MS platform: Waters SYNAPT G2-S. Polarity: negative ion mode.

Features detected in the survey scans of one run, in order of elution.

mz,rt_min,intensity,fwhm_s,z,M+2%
554.077,0.92,4.4e2,5,-,-
201.010,0.95,4.7e3,4,-,-
252.018,0.95,2.0e3,8,-,-
108.045,0.95,1.4e3,6,-,-
239.024,0.95,1.3e3,4,-,-
295.059,0.95,9.8e2,8,-,-
203.973,0.95,8.0e2,16,-,-
253.047,0.95,5.0e2,8,-,-
172.061,0.95,4.4e2,9,-,-
306.920,0.97,4.0e3,10,1,15
387.019,0.97,4.0e3,5,-,-
322.894,0.97,3.8e3,9,1,15
325.018,0.97,2.5e3,4,-,-
384.981,0.97,2.0e3,5,-,-
402.992,0.97,1.3e3,6,-,-
141.965,0.97,8.7e2,9,-,-
173.093,0.99,2.9e3,4,-,-
216.099,0.99,2.4e3,4,-,-
338.049,0.99,2.0e3,8,-,-
284.938,0.99,1.6e3,8,-,-
350.110,0.99,1.3e3,4,-,-
559.041,0.99,9.4e2,30,-,-
424.974,0.99,7.9e2,4,-,-
325.115,0.99,7.2e2,7,-,-
314.018,0.99,4.7e2,10,-,-
199.941,0.99,4.1e2,13,-,-
224.059,0.99,3.6e2,9,-,-
354.053,0.99,3.5e2,16,-,-
281.028,1.00,5.1e3,6,-,-
232.987,1.00,2.8e3,6,-,-
245.013,1.00,2.6e3,4,-,-
419.119,1.00,2.5e3,8,-,-
219.992,1.00,2.0e3,5,-,-
368.060,1.00,1.9e3,3,-,-
303.084,1.00,1.3e3,13,-,-
399.938,1.00,1.1e3,4,-,-
206.997,1.00,1.1e3,3,-,-
336.040,1.00,1.0e3,5,-,-
406.964,1.00,9.6e2,5,-,-
292.049,1.00,8.5e2,9,-,-
400.943,1.00,5.1e2,5,-,-
123.008,1.00,4.3e2,7,-,-
150.042,1.02,5.2e3,3,-,-
540.040,1.02,4.4e3,3,-,-
690.091,1.02,4.0e3,5,-,-
366.022,1.02,3.2e3,3,-,-
141.019,1.02,2.2e3,8,-,-
144.066,1.02,1.7e3,9,-,-
417.037,1.02,1.6e3,7,1,-
250.039,1.02,1.6e3,5,-,-
297.001,1.02,1.5e3,5,-,-
317.081,1.02,1.2e3,4,-,-
381.996,1.02,1.2e3,3,-,-
179.020,1.02,1.1e3,3,-,-
400.009,1.02,1.1e3,5,-,-
463.991,1.02,9.2e2,5,-,-
469.057,1.02,5.7e2,3,-,-
362.976,1.02,3.5e2,4,-,-
233.013,1.04,4.9e3,3,-,-
418.111,1.04,4.4e3,5,-,-
622.176,1.04,4.1e3,3,-,-
470.095,1.04,3.8e3,6,-,-
477.090,1.04,3.3e3,5,1,-
151.040,1.04,2.9e3,5,-,-
243.063,1.04,2.9e3,3,-,-
195.032,1.04,1.8e3,4,-,-
302.136,1.04,1.4e3,3,-,-
188.986,1.04,1.3e3,16,-,-
145.014,1.04,1.3e3,13,-,-
615.228,1.04,1.2e3,4,-,-
704.151,1.04,8.1e2,4,-,-
663.133,1.04,7.4e2,7,-,-
133.015,1.04,6.9e2,5,-,-
214.018,1.04,6.0e2,8,-,-
604.104,1.04,5.6e2,7,-,-
652.081,1.04,4.9e2,9,-,-
290.925,1.04,4.1e2,7,-,-
236.971,1.05,4.5e3,3,-,-
189.040,1.05,4.1e3,5,-,-
315.072,1.05,3.3e3,3,-,-
283.141,1.05,2.5e3,4,-,-
170.045,1.05,2.4e3,12,-,-
324.076,1.05,2.4e3,5,-,-
187.072,1.05,1.6e3,8,-,-
321.083,1.05,1.5e3,5,-,-
383.119,1.05,1.2e3,4,-,-
181.012,1.05,9.9e2,9,-,-
177.040,1.05,9.5e2,5,-,-
499.072,1.05,8.7e2,5,-,-
225.051,1.05,7.5e2,8,-,-
234.007,1.05,6.8e2,13,-,-
209.030,1.05,5.8e2,6,-,-
348.124,1.05,5.8e2,4,-,-
302.099,1.05,5.2e2,6,-,-
203.019,1.05,3.6e2,8,-,-
371.021,1.05,3.5e2,7,-,-
180.066,1.07,4.5e3,5,-,-
187.025,1.07,4.4e3,6,-,-
113.024,1.07,4.1e3,8,-,-
424.050,1.07,2.3e3,6,-,-
364.127,1.07,2.0e3,4,-,-
382.137,1.07,1.9e3,4,-,-
404.030,1.07,1.4e3,4,-,-
286.006,1.07,1.1e3,6,-,-
102.055,1.07,9.3e2,9,-,-
186.040,1.07,8.5e2,9,-,-
202.072,1.07,7.3e2,9,-,-
221.066,1.07,6.6e2,8,-,-
531.091,1.07,4.6e2,6,-,-
476.071,1.07,3.6e2,7,-,-
341.050,1.07,3.3e2,9,-,-
524.114,1.09,4.6e3,5,-,-
160.061,1.09,3.4e3,3,-,-
254.034,1.09,2.6e3,3,-,-
201.088,1.09,2.5e3,4,-,-
279.073,1.09,2.0e3,8,-,-
217.035,1.09,2.0e3,7,-,-
231.098,1.09,1.7e3,5,-,-
199.025,1.09,1.2e3,6,-,-
551.164,1.09,1.1e3,6,-,-
131.035,1.09,1.1e3,8,-,-
155.035,1.09,9.1e2,8,-,-
248.025,1.09,4.8e2,9,-,-
127.039,1.09,4.8e2,8,-,-
279.018,1.09,4.4e2,8,-,-
297.980,1.11,5.2e3,5,-,-
199.007,1.11,3.5e3,5,-,-
253.038,1.11,2.9e3,6,-,-
296.117,1.11,1.7e3,4,-,-
230.067,1.11,1.4e3,7,-,-
232.029,1.11,1.0e3,4,-,-
715.246,1.11,9.7e2,6,-,-
288.056,1.11,7.6e2,6,-,-
398.071,1.11,7.4e2,10,-,-
294.063,1.11,3.6e2,13,-,-
354.084,1.13,5.5e3,5,-,-
257.078,1.13,4.4e3,5,-,-
295.103,1.13,2.6e3,6,-,-
257.028,1.13,2.1e3,6,-,-
142.050,1.13,2.0e3,8,-,-
254.990,1.13,1.8e3,8,-,-
497.116,1.13,1.7e3,8,-,-
396.055,1.13,1.5e3,6,-,-
329.052,1.13,1.4e3,9,-,-
286.104,1.13,1.2e3,6,-,-
309.078,1.13,1.2e3,8,-,-
128.071,1.13,1.1e3,4,-,-
193.035,1.13,1.1e3,8,-,-
162.022,1.13,1.1e3,9,-,-
271.010,1.13,8.1e2,6,-,-
282.062,1.13,7.1e2,6,-,-
369.045,1.13,6.3e2,10,-,-
103.040,1.13,6.0e2,7,-,-
327.132,1.13,5.2e2,8,-,-
227.020,1.13,4.7e2,15,-,-
342.094,1.13,4.6e2,8,-,-
297.022,1.13,4.5e2,15,-,-
200.953,1.13,4.4e2,9,-,-
291.067,1.13,3.8e2,7,-,-
272.041,1.15,2.0e3,5,-,-
457.159,1.15,1.9e3,3,-,-
100.040,1.15,1.6e3,10,-,-
217.976,1.15,1.0e3,5,-,-
515.129,1.15,9.0e2,8,-,-
314.100,1.15,7.3e2,6,-,-
327.083,1.15,6.3e2,5,-,-
304.104,1.15,6.0e2,11,-,-
246.061,1.15,3.3e2,9,-,-
250.058,1.17,4.1e3,3,-,-
286.003,1.17,2.4e3,3,-,-
357.086,1.17,2.2e3,8,-,-
130.050,1.17,1.8e3,5,-,-
300.073,1.17,1.5e3,5,-,-
165.056,1.17,8.2e2,3,-,-
206.048,1.17,6.6e2,4,-,-
121.029,1.17,6.6e2,11,-,-
355.068,1.17,6.5e2,18,-,-
246.099,1.17,4.5e2,6,-,-
323.098,1.17,4.1e2,7,-,-
465.090,1.17,3.3e2,15,-,-
346.056,1.19,5.0e3,4,-,-
206.997,1.19,4.2e3,7,-,-
302.089,1.19,2.4e3,5,-,-
211.001,1.19,1.5e3,3,-,-
265.093,1.19,1.3e3,3,-,-
340.986,1.19,1.1e3,6,-,-
222.043,1.19,8.8e2,4,-,-
162.055,1.19,8.7e2,4,-,-
138.019,1.19,6.8e2,10,-,-
407.030,1.19,5.4e2,4,-,-
245.013,1.19,3.3e2,8,-,-
200.056,1.20,3.1e3,4,-,-
335.045,1.20,9.2e2,8,-,-
179.034,1.20,5.1e2,4,-,-
418.970,1.22,5.3e3,3,-,-
267.108,1.22,2.8e3,4,-,-
218.067,1.22,2.4e3,4,-,-
369.008,1.22,1.9e3,6,-,-
412.986,1.22,1.8e3,3,-,-
323.038,1.22,1.2e3,7,-,-
409.090,1.22,1.0e3,3,-,-
272.077,1.22,8.0e2,6,-,-
156.066,1.22,6.8e2,6,-,-
279.017,1.22,6.3e2,5,-,-
227.103,1.22,5.4e2,6,-,-
403.100,1.24,1.9e3,4,-,-
622.191,1.24,1.1e3,4,-,-
629.056,1.24,1.1e3,7,-,-
361.082,1.24,8.9e2,5,-,-
331.012,1.24,8.8e2,4,-,-
471.927,1.24,7.9e2,5,-,-
528.101,1.24,7.3e2,7,-,-
667.093,1.24,5.9e2,5,-,-
648.144,1.24,4.9e2,9,-,-
406.963,1.24,3.3e2,5,-,-
289.056,1.25,3.0e3,4,-,-
281.028,1.25,2.6e3,5,-,-
172.061,1.25,1.6e3,4,-,-
472.071,1.25,1.5e3,4,-,-
271.004,1.25,1.0e3,3,-,-
363.087,1.25,9.9e2,4,-,-
204.088,1.25,8.8e2,4,-,-
551.066,1.25,6.7e2,8,-,-
568.083,1.25,5.6e2,5,-,-
149.474,1.25,4.4e2,8,-,-
158.925,1.25,4.4e2,13,-,-
148.973,1.27,5.6e3,8,-,-
188.986,1.27,5.0e3,5,-,-
167.035,1.27,4.4e3,6,-,-
493.084,1.27,4.0e3,5,1,-
362.051,1.27,3.9e3,7,-,-
217.989,1.27,3.3e3,7,-,-
277.003,1.27,2.4e3,4,-,-
162.023,1.27,2.2e3,8,-,-
308.081,1.27,2.0e3,7,1,-
165.021,1.27,1.9e3,8,-,-
139.040,1.27,1.8e3,9,-,-
399.945,1.27,1.7e3,5,-,-
124.016,1.27,1.3e3,7,-,-
202.966,1.27,1.1e3,6,-,-
191.056,1.27,8.1e2,5,-,-
149.971,1.27,6.1e2,6,-,-
365.157,1.27,5.3e2,6,-,-
109.029,1.27,4.2e2,6,-,-
504.080,1.27,3.3e2,5,-,-
336.910,1.29,5.7e3,8,1,17
508.107,1.29,2.6e3,4,-,-
148.040,1.29,2.2e3,4,-,-
117.055,1.29,2.0e3,5,-,-
298.954,1.29,2.0e3,7,-,-
614.246,1.29,1.4e3,5,-,-
115.040,1.29,1.4e3,5,-,-
184.061,1.29,1.3e3,9,-,-
101.024,1.29,1.2e3,7,-,-
343.068,1.29,1.2e3,7,-,-
183.028,1.29,1.0e3,8,-,-
136.040,1.29,7.3e2,5,-,-
258.045,1.29,5.9e2,5,-,-
137.024,1.29,4.0e2,22,-,-
297.083,1.29,4.0e2,9,-,-
152.035,1.29,3.6e2,14,-,-
262.003,1.29,3.6e2,18,-,-
244.999,1.32,4.8e3,18,-,-
481.071,1.32,4.5e3,7,-,-
231.992,1.32,3.2e3,5,-,-
444.022,1.32,2.9e3,5,-,-
308.099,1.32,2.0e3,6,-,-
243.099,1.32,1.8e3,6,-,-
134.046,1.32,1.6e3,5,-,-
522.045,1.32,1.5e3,5,-,-
679.079,1.32,1.3e3,5,-,-
549.111,1.32,8.3e2,6,-,-
158.082,1.32,7.9e2,6,-,-
202.072,1.33,3.9e3,6,-,-
232.029,1.33,2.4e3,7,-,-
337.079,1.33,2.2e3,3,-,-
130.087,1.33,1.7e3,3,-,-
295.130,1.33,1.2e3,5,-,-
212.024,1.33,1.2e3,10,-,-
419.096,1.33,8.4e2,9,-,-
206.048,1.33,7.9e2,7,-,-
231.066,1.33,6.9e2,8,-,-
389.110,1.33,6.9e2,7,-,-
335.061,1.33,5.8e2,6,-,-
140.071,1.33,4.8e2,8,-,-
241.979,1.33,3.6e2,8,-,-
383.120,1.35,4.6e3,4,-,-
250.039,1.35,4.4e3,4,-,-
186.077,1.35,3.4e3,8,-,-
135.030,1.35,2.9e3,4,-,-
196.011,1.35,2.2e3,3,-,-
147.066,1.35,1.9e3,6,-,-
519.101,1.35,1.9e3,4,-,-
187.024,1.35,1.6e3,7,-,-
317.099,1.35,1.3e3,6,-,-
438.066,1.35,1.3e3,6,-,-
429.126,1.35,1.1e3,8,-,-
129.055,1.35,5.1e2,7,-,-
276.108,1.35,4.9e2,9,-,-
260.078,1.35,4.7e2,11,-,-
154.014,1.35,4.5e2,15,-,-
175.061,1.35,4.2e2,7,-,-
283.068,1.37,5.1e3,3,-,-
307.953,1.37,1.2e3,4,-,-
142.087,1.37,1.0e3,6,-,-
504.101,1.37,9.6e2,5,-,-
369.043,1.37,4.9e2,4,-,-
248.971,1.39,4.8e3,4,-,-
272.992,1.39,2.9e3,18,1,-
141.019,1.39,2.9e3,3,-,-
271.991,1.39,2.2e3,10,-,-
169.014,1.39,1.5e3,8,-,-
435.079,1.39,9.5e2,4,-,-
273.062,1.39,9.4e2,4,-,-
340.905,1.39,7.3e2,4,-,-
114.092,1.39,5.8e2,5,-,-
534.039,1.39,5.6e2,10,-,-
716.227,1.39,5.2e2,6,-,-
317.052,1.39,4.8e2,11,-,-
230.013,1.40,2.6e3,4,-,-
324.931,1.40,2.1e3,4,-,-
657.102,1.40,1.5e3,4,-,-
155.034,1.40,1.4e3,9,-,-
280.086,1.40,1.2e3,9,-,-
391.083,1.40,1.0e3,6,-,-
475.110,1.40,6.0e2,5,-,-
619.100,1.40,5.3e2,5,-,-
195.033,1.40,3.5e2,4,-,-
143.034,1.42,4.0e3,5,-,-
439.017,1.42,3.6e3,5,-,-
547.038,1.42,1.7e3,3,-,-
193.035,1.42,1.7e3,8,-,-
277.056,1.42,7.1e2,6,-,-
417.035,1.42,7.1e2,6,-,-
231.051,1.42,7.0e2,4,-,-
192.033,1.42,5.7e2,7,-,-
418.990,1.42,4.9e2,9,-,-
326.052,1.44,5.5e3,3,-,-
144.066,1.44,3.4e3,4,-,-
379.034,1.44,2.4e3,4,-,-
470.095,1.44,2.0e3,16,-,-
338.052,1.44,1.4e3,10,-,-
323.098,1.44,1.3e3,10,-,-
512.070,1.44,1.1e3,11,1,-
216.909,1.44,1.0e3,10,-,-
259.093,1.44,1.0e3,6,-,-
394.078,1.44,7.1e2,13,-,-
100.076,1.44,5.5e2,15,-,-
249.007,1.44,4.2e2,6,-,-
652.083,1.45,3.8e3,4,-,-
367.034,1.45,3.1e3,4,1,-
535.169,1.45,2.7e3,5,-,-
301.104,1.45,2.1e3,5,-,-
432.126,1.45,2.1e3,6,-,-
493.085,1.45,2.0e3,6,-,-
663.134,1.45,1.6e3,4,-,-
278.070,1.45,1.6e3,6,-,-
511.076,1.45,1.3e3,7,-,-
157.014,1.45,7.6e2,7,-,-
188.092,1.45,7.4e2,9,-,-
283.093,1.45,6.7e2,6,-,-
554.120,1.45,5.5e2,11,-,-
342.083,1.45,5.1e2,7,-,-
439.075,1.45,4.6e2,12,-,-
455.193,1.45,3.4e2,7,-,-
170.045,1.47,3.5e3,5,-,-
250.039,1.47,3.1e3,5,-,-
126.056,1.47,2.2e3,5,-,-
210.039,1.47,2.1e3,5,-,-
440.084,1.47,2.0e3,8,1,-
481.107,1.47,1.9e3,5,-,-
246.007,1.47,1.7e3,6,-,-
205.072,1.47,1.6e3,5,-,-
141.055,1.47,1.4e3,4,-,-
341.109,1.47,1.2e3,29,-,-
233.013,1.47,1.0e3,8,-,-
188.057,1.47,8.3e2,8,-,-
185.045,1.47,7.8e2,6,-,-
477.090,1.47,7.2e2,10,-,-
166.018,1.47,3.7e2,15,-,-
116.035,1.50,2.9e3,4,-,-
296.081,1.50,2.7e3,4,-,-
409.126,1.50,2.3e3,4,-,-
290.088,1.50,2.1e3,5,-,-
387.095,1.50,2.1e3,7,-,-
241.083,1.50,1.7e3,4,-,-
232.028,1.50,1.5e3,5,-,-
398.146,1.50,1.4e3,5,-,-
172.098,1.50,1.3e3,7,-,-
123.008,1.50,1.3e3,6,-,-
327.132,1.50,9.9e2,8,-,-
345.142,1.50,9.7e2,8,-,-
341.051,1.50,6.0e2,9,-,-
462.068,1.50,4.2e2,6,-,-
180.912,1.50,3.4e2,14,-,-
313.057,1.52,3.4e3,5,-,-
519.100,1.52,2.1e3,6,1,-
245.061,1.52,1.9e3,3,-,-
427.056,1.52,1.3e3,5,-,-
331.079,1.52,1.1e3,3,-,-
